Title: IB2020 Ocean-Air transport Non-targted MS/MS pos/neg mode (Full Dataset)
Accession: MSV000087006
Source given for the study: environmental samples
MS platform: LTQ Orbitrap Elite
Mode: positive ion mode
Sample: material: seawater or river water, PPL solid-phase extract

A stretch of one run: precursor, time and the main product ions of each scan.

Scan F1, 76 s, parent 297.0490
mz,intensity
191.076,4
217.091,100
235.102,14
297.048,65

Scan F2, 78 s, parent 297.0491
mz,intensity
122.071,4
191.076,4
217.091,100
235.102,14
297.048,66

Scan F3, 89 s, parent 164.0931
mz,intensity
104.052,1
136.075,1
140.061,1
146.059,1
147.046,1
164.092,100

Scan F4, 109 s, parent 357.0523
mz,intensity
181.071,19
233.069,6
251.079,4
277.095,92
295.105,4
357.051,100

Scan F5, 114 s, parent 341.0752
mz,intensity
261.118,100
262.120,20
341.074,27

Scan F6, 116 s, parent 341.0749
mz,intensity
261.118,100
262.120,16
341.074,30

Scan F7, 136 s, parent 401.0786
mz,intensity
277.095,7
321.121,94
322.124,11
401.077,100

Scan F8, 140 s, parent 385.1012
mz,intensity
305.144,100
306.146,18
385.101,29

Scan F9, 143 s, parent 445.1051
mz,intensity
277.095,2
321.121,3
365.147,66
366.151,8
445.104,100

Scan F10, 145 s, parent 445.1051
mz,intensity
277.095,2
321.121,3
365.147,63
366.151,9
445.104,100

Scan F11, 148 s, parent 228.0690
mz,intensity
86.097,1
142.098,1
150.054,2
156.113,1
163.062,1
168.065,1
181.073,5
182.081,1
182.104,1
182.117,1
196.108,1
196.131,1
198.075,10
210.147,1
210.184,1
214.053,1
228.067,100

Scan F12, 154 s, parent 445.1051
mz,intensity
277.095,2
321.121,3
365.147,63
366.151,10
445.104,100

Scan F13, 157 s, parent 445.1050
mz,intensity
277.095,2
321.121,4
365.147,65
366.151,11
445.104,100

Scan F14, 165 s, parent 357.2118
mz,intensity
101.059,2
213.125,2
243.087,2
339.098,3
339.139,3
357.208,100

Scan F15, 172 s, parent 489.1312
mz,intensity
233.069,1
277.095,2
321.121,1
365.147,3
409.174,41
410.177,9
489.130,100

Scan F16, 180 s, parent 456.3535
mz,intensity
76.952,41
195.078,100
341.417,41
442.487,44

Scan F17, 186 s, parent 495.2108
mz,intensity
70.065,34
79.093,35
120.080,100
121.839,34
126.887,33
130.085,36
133.085,39
144.065,44
147.113,36
159.918,35
190.885,33
195.006,38
221.923,59
235.108,55
236.794,49
279.212,39
302.120,39
337.077,40
437.220,42
447.886,37
480.567,37

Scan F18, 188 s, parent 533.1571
mz,intensity
233.069,1
277.095,2
303.110,1
409.173,2
453.199,32
454.203,7
533.155,100

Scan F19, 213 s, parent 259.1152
mz,intensity
259.055,10
259.115,100
259.148,46

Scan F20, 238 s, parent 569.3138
mz,intensity
569.312,100

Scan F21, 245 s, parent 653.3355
mz,intensity
653.333,100

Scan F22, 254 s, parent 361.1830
mz,intensity
149.070,1
261.103,1
318.160,7
361.180,100

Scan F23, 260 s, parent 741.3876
mz,intensity
741.384,100
741.549,3

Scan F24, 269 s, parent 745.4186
mz,intensity
745.415,100

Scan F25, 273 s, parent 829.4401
mz,intensity
829.437,100
829.572,4
829.633,3

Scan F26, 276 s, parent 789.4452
mz,intensity
789.441,100
789.565,3
789.622,3

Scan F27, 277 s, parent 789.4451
mz,intensity
789.441,100
789.562,3

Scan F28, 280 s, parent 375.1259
mz,intensity
375.125,100
375.160,17

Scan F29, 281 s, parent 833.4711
mz,intensity
833.467,100
833.664,3

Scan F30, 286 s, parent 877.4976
mz,intensity
877.493,100
877.641,3
877.706,3

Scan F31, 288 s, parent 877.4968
mz,intensity
877.494,100
877.637,5
877.706,4

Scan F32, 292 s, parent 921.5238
mz,intensity
459.520,1
921.518,100

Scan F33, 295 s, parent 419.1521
mz,intensity
419.151,100
419.223,27

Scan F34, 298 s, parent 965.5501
mz,intensity
965.545,100
965.709,5
965.791,4

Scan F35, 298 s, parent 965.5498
mz,intensity
965.545,100
965.710,5
965.792,4

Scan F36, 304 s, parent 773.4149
mz,intensity
773.417,100

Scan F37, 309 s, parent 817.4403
mz,intensity
817.437,100

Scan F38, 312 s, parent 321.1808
mz,intensity
127.124,2
142.018,3
220.195,2
246.966,2
289.155,5
321.182,100

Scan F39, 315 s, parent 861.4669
mz,intensity
861.466,100

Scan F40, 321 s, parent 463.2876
mz,intensity
463.243,49
463.281,100
463.366,4

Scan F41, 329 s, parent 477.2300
mz,intensity
477.157,24
477.227,100

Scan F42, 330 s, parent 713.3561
mz,intensity
713.352,100

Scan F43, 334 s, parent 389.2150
mz,intensity
388.205,1
388.243,1
388.930,23
389.174,50
389.212,100
389.249,35

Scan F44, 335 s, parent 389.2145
mz,intensity
388.208,1
388.244,1
388.931,14
389.175,38
389.213,100
389.250,59

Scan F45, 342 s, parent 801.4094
mz,intensity
801.399,100

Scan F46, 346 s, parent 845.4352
mz,intensity
845.428,100

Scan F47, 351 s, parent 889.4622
mz,intensity
889.452,100

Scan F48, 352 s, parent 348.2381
mz,intensity
229.143,100

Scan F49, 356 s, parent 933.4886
mz,intensity
52.990,56
90.872,67
157.202,100
183.923,61
183.936,63
216.102,58
245.901,71
316.022,59
567.649,58
598.292,62
620.049,65
922.642,75

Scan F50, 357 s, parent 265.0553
mz,intensity
210.078,1
247.044,31
265.054,100

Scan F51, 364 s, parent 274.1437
mz,intensity
86.096,4
99.043,2
112.075,2
123.044,2
152.106,3
161.059,1
189.054,31
200.164,1
214.122,1
215.127,1
274.145,100

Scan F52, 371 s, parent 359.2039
mz,intensity
359.166,15
359.202,100

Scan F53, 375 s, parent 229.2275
mz,intensity
228.000,6
228.080,44
229.005,42
229.078,100
229.101,12
229.130,5

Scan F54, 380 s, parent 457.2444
mz,intensity
72.080,17
89.107,4
97.076,5
114.102,100
131.128,72
225.090,4
267.100,10
274.141,4
295.096,7
299.127,15
317.149,7
333.191,16
334.172,7
380.184,3
397.211,4
398.193,18
408.189,4
422.207,3
423.190,4
439.231,20
440.216,21

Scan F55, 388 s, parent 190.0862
mz,intensity
130.065,100
190.089,33

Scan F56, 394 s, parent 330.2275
mz,intensity
60.080,3
67.054,2
85.028,4
109.101,33
127.111,34
144.101,3
145.049,4
169.122,1
187.132,2
253.142,2
271.153,10
330.230,100

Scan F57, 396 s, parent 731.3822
mz,intensity
92.904,1
93.094,1
174.839,1
194.826,1
358.062,1
376.231,2
391.171,1
493.870,1
498.271,1
605.482,1
731.379,100

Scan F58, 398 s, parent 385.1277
mz,intensity
115.075,4
311.090,100
325.107,7
342.110,4
353.103,4
353.149,3

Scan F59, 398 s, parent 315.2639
mz,intensity
212.200,100

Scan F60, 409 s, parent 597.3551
mz,intensity
345.179,8
346.183,17
347.186,14
470.263,9
471.266,46
472.269,100
597.356,38

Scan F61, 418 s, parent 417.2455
mz,intensity
416.351,1
417.207,51
417.251,100
417.347,7

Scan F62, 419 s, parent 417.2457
mz,intensity
417.208,24
417.249,100
417.346,3

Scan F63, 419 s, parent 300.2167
mz,intensity
299.074,5
299.999,17
300.094,100
300.161,40
300.196,41
